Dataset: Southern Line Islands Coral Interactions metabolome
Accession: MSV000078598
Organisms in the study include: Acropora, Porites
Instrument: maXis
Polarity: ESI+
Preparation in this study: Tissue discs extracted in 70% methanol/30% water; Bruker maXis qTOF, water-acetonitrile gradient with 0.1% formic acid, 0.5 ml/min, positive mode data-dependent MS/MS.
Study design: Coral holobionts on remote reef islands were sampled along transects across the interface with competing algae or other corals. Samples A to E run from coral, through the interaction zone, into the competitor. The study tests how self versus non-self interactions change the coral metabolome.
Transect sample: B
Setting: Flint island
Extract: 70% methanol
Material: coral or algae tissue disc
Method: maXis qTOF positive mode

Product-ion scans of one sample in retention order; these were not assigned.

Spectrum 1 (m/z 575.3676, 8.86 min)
#;m/z;Height %
1;191.141;76
2;194.091;74
3;208.079;69
4;219.188;70
5;246.079;70
6;251.091;73
7;295.197;73
8;463.240;84
9;556.958;67
10;573.414;100

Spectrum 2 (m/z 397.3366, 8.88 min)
#;m/z;Height %
1;109.100;100
2;123.120;84
3;149.093;90
4;151.144;71
5;205.198;90
6;214.065;73
7;237.114;73
8;279.157;78
9;279.211;73
10;350.121;86

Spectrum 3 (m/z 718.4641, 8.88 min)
#;m/z;Height %
1;117.041;42
2;253.106;55
3;277.111;41
4;292.153;56
5;293.172;100
6;366.202;43
7;379.256;39
8;385.235;54
9;658.421;39
10;716.439;54

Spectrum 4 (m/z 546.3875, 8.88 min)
#;m/z;Height %
1;207.064;30
2;225.077;100
3;226.076;17
4;281.138;21
5;376.187;20
6;437.216;27
7;489.319;41
8;493.269;20
9;543.417;21
10;544.364;16

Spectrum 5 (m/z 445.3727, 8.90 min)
#;m/z;Height %
1;120.053;70
2;141.057;100
3;235.135;57
4;247.088;61
5;261.151;74
6;301.146;58
7;319.221;58
8;338.335;58
9;443.238;66
10;443.380;59

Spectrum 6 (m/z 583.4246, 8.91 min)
#;m/z;Height %
1;145.098;76
2;153.093;60
3;183.121;61
4;184.071;100
5;196.118;62
6;209.135;66
7;313.201;61
8;367.134;66
9;404.724;61
10;580.331;70

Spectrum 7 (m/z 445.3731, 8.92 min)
#;m/z;Height %
1;108.054;51
2;109.104;52
3;141.055;77
4;173.019;52
5;235.101;53
6;305.221;54
7;359.259;58
8;399.227;48
9;443.319;49
10;443.360;100

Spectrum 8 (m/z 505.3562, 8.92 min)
#;m/z;Height %
1;111.048;48
2;113.062;48
3;277.186;76
4;281.091;47
5;391.209;93
6;437.357;47
7;463.350;60
8;503.328;100
9;503.358;70
10;503.405;50

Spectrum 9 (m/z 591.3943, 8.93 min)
#;m/z;Height %
1;151.114;32
2;232.138;32
3;275.165;34
4;290.229;32
5;305.165;36
6;351.161;38
7;546.426;34
8;587.951;34
9;589.432;46
10;591.392;100

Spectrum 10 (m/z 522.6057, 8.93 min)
#;m/z;Height %
1;135.081;68
2;190.122;62
3;225.080;62
4;233.168;73
5;264.113;100
6;412.270;91
7;465.528;88
8;478.388;68
9;520.319;70
10;520.349;97

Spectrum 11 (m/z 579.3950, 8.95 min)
#;m/z;Height %
1;133.099;38
2;195.146;38
3;207.187;35
4;232.102;38
5;267.109;36
6;341.339;35
7;465.241;100
8;466.240;40
9;467.266;43
10;577.360;92

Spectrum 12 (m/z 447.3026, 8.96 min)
#;m/z;Height %
1;123.048;21
2;139.079;23
3;145.098;21
4;182.158;24
5;203.071;23
6;219.105;21
7;246.156;20
8;263.091;20
9;445.279;20
10;445.361;100

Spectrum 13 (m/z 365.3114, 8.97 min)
#;m/z;Height %
1;96.095;95
2;110.058;80
3;111.062;84
4;111.083;82
5;124.086;89
6;134.079;100
7;205.152;84
8;241.201;82
9;304.206;87
10;363.219;78

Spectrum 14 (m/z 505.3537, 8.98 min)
#;m/z;Height %
1;173.094;20
2;251.143;24
3;322.132;21
4;383.262;23
5;393.224;32
6;485.400;29
7;503.282;24
8;503.337;34
9;503.394;100
10;503.422;44

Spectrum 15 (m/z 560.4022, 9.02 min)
#;m/z;Height %
1;151.076;30
2;179.069;24
3;197.081;28
4;235.129;18
5;446.263;27
6;448.270;26
7;449.276;19
8;451.228;22
9;503.334;31
10;558.376;100

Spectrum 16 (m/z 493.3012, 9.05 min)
#;m/z;Height %
1;139.075;63
2;154.121;74
3;209.152;100
4;211.133;63
5;233.164;63
6;233.189;66
7;429.364;74
8;467.089;69
9;491.475;99
10;493.295;90

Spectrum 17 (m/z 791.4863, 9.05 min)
#;m/z;Height %
1;126.116;35
2;205.110;36
3;251.755;39
4;278.918;39
5;371.152;36
6;477.315;100
7;516.266;39
8;710.358;33
9;747.355;37
10;789.563;49

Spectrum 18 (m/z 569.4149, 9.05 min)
#;m/z;Height %
1;163.076;41
2;181.049;83
3;181.090;38
4;205.084;41
5;209.079;100
6;226.952;31
7;235.061;84
8;253.074;69
9;319.291;30
10;567.341;31

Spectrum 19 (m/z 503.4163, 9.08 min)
#;m/z;Height %
1;193.097;41
2;234.196;45
3;279.088;39
4;349.202;43
5;431.247;40
6;441.402;48
7;445.322;46
8;483.377;49
9;501.352;50
10;501.391;100

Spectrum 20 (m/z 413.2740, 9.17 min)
#;m/z;Height %
1;153.051;57
2;164.929;44
3;189.015;98
4;189.065;48
5;224.151;49
6;229.194;49
7;236.225;55
8;301.140;100
9;344.220;47
10;389.082;50

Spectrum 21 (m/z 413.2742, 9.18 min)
#;m/z;Height %
1;121.102;9
2;171.005;45
3;189.016;66
4;279.070;9
5;279.117;9
6;301.142;100
7;302.144;18
8;353.125;9
9;359.235;9
10;411.341;10

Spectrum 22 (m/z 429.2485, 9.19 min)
#;m/z;Height %
1;120.103;31
2;204.977;35
3;215.117;34
4;219.133;34
5;222.994;99
6;251.156;35
7;288.147;45
8;311.297;70
9;321.086;31
10;353.127;100

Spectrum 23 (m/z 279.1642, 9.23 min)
#;m/z;Height %
1;105.073;26
2;149.021;100
3;150.031;22
4;160.996;22
5;180.969;24
6;182.999;23
7;197.010;45
8;205.117;40
9;222.981;22
10;264.044;27

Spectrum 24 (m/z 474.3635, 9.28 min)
#;m/z;Height %
1;171.064;32
2;248.088;16
3;250.106;26
4;305.127;44
5;361.193;75
6;362.229;100
7;363.235;37
8;365.193;27
9;417.260;29
10;472.343;20

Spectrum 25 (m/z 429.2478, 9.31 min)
#;m/z;Height %
1;109.101;86
2;152.987;52
3;158.971;44
4;241.007;84
5;311.294;100
6;317.101;47
7;329.176;47
8;352.158;45
9;353.125;70
10;391.282;94

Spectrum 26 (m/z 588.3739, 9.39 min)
#;m/z;Height %
1;249.113;32
2;251.118;31
3;279.161;31
4;291.240;30
5;301.156;31
6;365.393;31
7;585.417;34
8;586.392;40
9;586.492;34
10;588.379;100

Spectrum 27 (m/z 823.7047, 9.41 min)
#;m/z;Height %
1;360.325;4
2;365.188;5
3;482.530;18
4;483.532;16
5;484.543;5
6;486.355;100
7;487.357;33
8;488.359;6
9;572.406;4
10;820.493;4

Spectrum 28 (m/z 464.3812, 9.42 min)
#;m/z;Height %
1;134.097;39
2;148.113;86
3;167.107;54
4;176.109;100
5;194.114;57
6;202.111;33
7;204.103;33
8;212.128;40
9;222.111;69
10;365.253;36

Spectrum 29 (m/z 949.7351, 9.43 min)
#;m/z;Height %
1;439.533;8
2;457.220;8
3;482.530;12
4;485.392;12
5;486.356;100
6;487.355;18
7;488.356;10
8;489.314;8
9;489.376;9
10;491.339;10

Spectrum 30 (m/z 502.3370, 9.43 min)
#;m/z;Height %
1;177.111;67
2;193.079;68
3;232.142;71
4;287.159;71
5;291.237;68
6;391.316;68
7;415.393;67
8;433.257;68
9;471.290;68
10;499.370;100

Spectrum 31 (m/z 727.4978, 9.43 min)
#;m/z;Height %
1;184.084;42
2;226.950;52
3;320.863;58
4;343.199;88
5;351.225;42
6;361.213;44
7;389.271;42
8;391.284;100
9;392.286;43
10;686.438;42

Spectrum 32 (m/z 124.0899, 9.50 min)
#;m/z;Height %
1;92.053;54
2;105.057;30
3;105.850;17
4;106.065;56
5;107.072;100
6;108.081;8
7;120.079;35
8;121.087;43
9;121.129;40
10;122.101;38

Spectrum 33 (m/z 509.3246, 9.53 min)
#;m/z;Height %
1;109.104;28
2;113.062;25
3;123.110;27
4;136.912;26
5;223.169;27
6;252.138;25
7;379.244;27
8;443.346;25
9;506.334;46
10;507.324;100

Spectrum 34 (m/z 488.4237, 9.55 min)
#;m/z;Height %
1;149.874;62
2;231.251;57
3;251.127;57
4;277.176;64
5;375.255;76
6;385.311;55
7;443.333;100
8;456.279;55
9;485.406;74
10;486.401;99

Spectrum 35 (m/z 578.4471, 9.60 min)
#;m/z;Height %
1;191.182;59
2;193.133;74
3;428.845;100
4;514.453;58
5;575.359;58
6;575.405;98
7;575.435;88
8;575.472;60
9;576.377;79
10;576.490;68

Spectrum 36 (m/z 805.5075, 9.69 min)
#;m/z;Height %
1;415.175;100
2;416.175;22
3;471.237;73
4;472.241;21
5;527.303;46
6;528.300;21
7;563.225;18
8;581.237;20
9;582.243;18
10;805.505;61

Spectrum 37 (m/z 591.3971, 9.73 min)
#;m/z;Height %
1;211.063;100
2;335.220;52
3;419.239;65
4;421.242;38
5;474.297;65
6;475.296;41
7;479.259;46
8;531.364;88
9;589.446;47
10;589.506;63

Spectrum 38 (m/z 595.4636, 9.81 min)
#;m/z;Height %
1;165.167;15
2;190.122;47
3;220.105;17
4;225.075;18
5;236.127;24
6;262.105;42
7;264.124;100
8;488.293;26
9;593.293;17
10;593.389;24

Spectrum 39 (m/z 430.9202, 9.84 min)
#;m/z;Height %
1;123.082;37
2;158.970;44
3;207.104;35
4;235.242;44
5;246.269;33
6;293.135;31
7;298.234;33
8;311.293;100
9;371.187;33
10;374.080;34

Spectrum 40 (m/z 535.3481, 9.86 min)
#;m/z;Height %
1;123.040;46
2;174.946;44
3;219.178;64
4;247.726;42
5;361.235;49
6;426.815;42
7;492.550;100
8;495.259;54
9;533.350;56
10;533.413;50

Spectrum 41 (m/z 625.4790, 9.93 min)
#;m/z;Height %
1;163.075;20
2;181.049;66
3;191.074;17
4;207.063;22
5;209.080;38
6;216.926;17
7;235.063;23
8;253.072;100
9;254.071;17
10;623.428;16

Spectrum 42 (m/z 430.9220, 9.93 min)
#;m/z;Height %
1;149.027;28
2;158.963;45
3;226.950;49
4;235.125;31
5;311.294;100
6;312.295;41
7;373.202;29
8;375.204;36
9;428.272;37
10;429.318;48

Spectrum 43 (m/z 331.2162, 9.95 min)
#;m/z;Height %
1;107.965;68
2;111.048;77
3;185.038;66
4;188.140;98
5;216.137;66
6;219.099;100
7;223.130;57
8;254.066;59
9;273.111;60
10;277.139;59

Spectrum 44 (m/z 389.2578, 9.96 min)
#;m/z;Height %
1;165.087;39
2;209.085;40
3;235.116;45
4;263.297;50
5;277.096;40
6;299.190;36
7;331.253;46
8;335.171;39
9;387.237;100
10;387.283;41

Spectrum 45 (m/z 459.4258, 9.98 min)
#;m/z;Height %
1;149.132;86
2;199.049;68
3;205.084;68
4;261.132;77
5;316.283;74
6;347.233;68
7;373.210;100
8;457.285;92
9;457.336;92
10;457.402;94

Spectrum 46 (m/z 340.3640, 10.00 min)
#;m/z;Height %
1;97.098;54
2;100.075;54
3;102.091;100
4;116.104;51
5;123.116;51
6;130.125;59
7;155.156;48
8;158.150;55
9;214.215;61
10;292.137;57

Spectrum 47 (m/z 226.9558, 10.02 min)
#;m/z;Height %
1;92.091;38
2;114.093;34
3;116.972;36
4;134.079;36
5;140.020;53
6;162.995;100
7;172.984;42
8;184.115;34
9;191.984;37
10;193.086;60

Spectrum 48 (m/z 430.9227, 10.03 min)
#;m/z;Height %
1;158.965;60
2;208.125;16
3;226.954;100
4;261.064;14
5;311.269;15
6;311.306;14
7;365.137;15
8;375.274;13
9;429.207;21
10;429.256;14

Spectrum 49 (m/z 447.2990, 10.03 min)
#;m/z;Height %
1;149.024;89
2;180.004;40
3;261.173;40
4;309.985;39
5;391.319;62
6;429.299;48
7;444.192;74
8;445.276;56
9;445.331;100
10;445.363;71

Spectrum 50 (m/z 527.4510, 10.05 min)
#;m/z;Height %
1;107.965;46
2;169.122;47
3;187.036;45
4;258.898;47
5;289.219;46
6;317.197;47
7;416.297;46
8;456.181;47
9;525.292;100
10;525.354;75

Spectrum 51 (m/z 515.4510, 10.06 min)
#;m/z;Height %
1;90.979;22
2;139.044;24
3;150.106;30
4;174.934;34
5;181.058;23
6;191.130;23
7;227.132;26
8;407.246;25
9;513.876;25
10;515.444;100

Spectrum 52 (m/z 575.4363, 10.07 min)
#;m/z;Height %
1;147.044;23
2;277.180;22
3;294.961;22
4;337.208;28
5;505.342;30
6;565.606;23
7;572.425;24
8;573.377;41
9;573.445;40
10;573.481;100

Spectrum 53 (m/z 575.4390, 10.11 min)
#;m/z;Height %
1;226.953;39
2;295.185;35
3;302.217;42
4;465.279;44
5;572.415;36
6;572.466;43
7;572.477;40
8;573.394;54
9;573.490;92
10;575.431;100

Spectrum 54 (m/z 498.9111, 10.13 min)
#;m/z;Height %
1;97.071;9
2;138.093;10
3;153.098;9
4;158.966;33
5;160.976;10
6;181.168;10
7;226.951;100
8;425.973;12
9;439.315;11
10;496.264;10

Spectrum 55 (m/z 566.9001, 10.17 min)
#;m/z;Height %
1;133.087;10
2;150.140;10
3;158.965;21
4;226.952;100
5;294.202;11
6;363.208;12
7;563.370;17
8;564.345;13
9;564.384;33
10;565.347;15

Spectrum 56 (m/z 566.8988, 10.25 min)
#;m/z;Height %
1;158.963;41
2;226.952;100
3;293.168;19
4;351.171;20
5;360.217;21
6;533.351;22
7;563.383;32
8;564.383;36
9;565.349;41
10;565.354;39

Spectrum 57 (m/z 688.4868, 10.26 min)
#;m/z;Height %
1;226.954;43
2;228.956;23
3;391.231;25
4;430.904;24
5;576.358;66
6;625.508;30
7;685.428;100
8;685.550;71
9;686.452;56
10;686.529;52

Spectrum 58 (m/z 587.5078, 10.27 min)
#;m/z;Height %
1;193.081;26
2;331.269;27
3;476.424;22
4;499.484;25
5;499.569;24
6;569.495;33
7;570.500;26
8;584.468;22
9;585.377;29
10;585.478;100

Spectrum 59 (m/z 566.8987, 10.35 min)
#;m/z;Height %
1;158.909;12
2;158.963;41
3;207.175;11
4;222.132;12
5;226.952;100
6;551.596;10
7;563.381;19
8;563.432;16
9;563.864;13
10;565.374;21

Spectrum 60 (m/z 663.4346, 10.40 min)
#;m/z;Height %
1;117.095;52
2;283.262;65
3;337.204;74
4;418.375;71
5;422.255;50
6;431.379;50
7;593.335;56
8;594.256;50
9;661.458;100
10;661.530;62
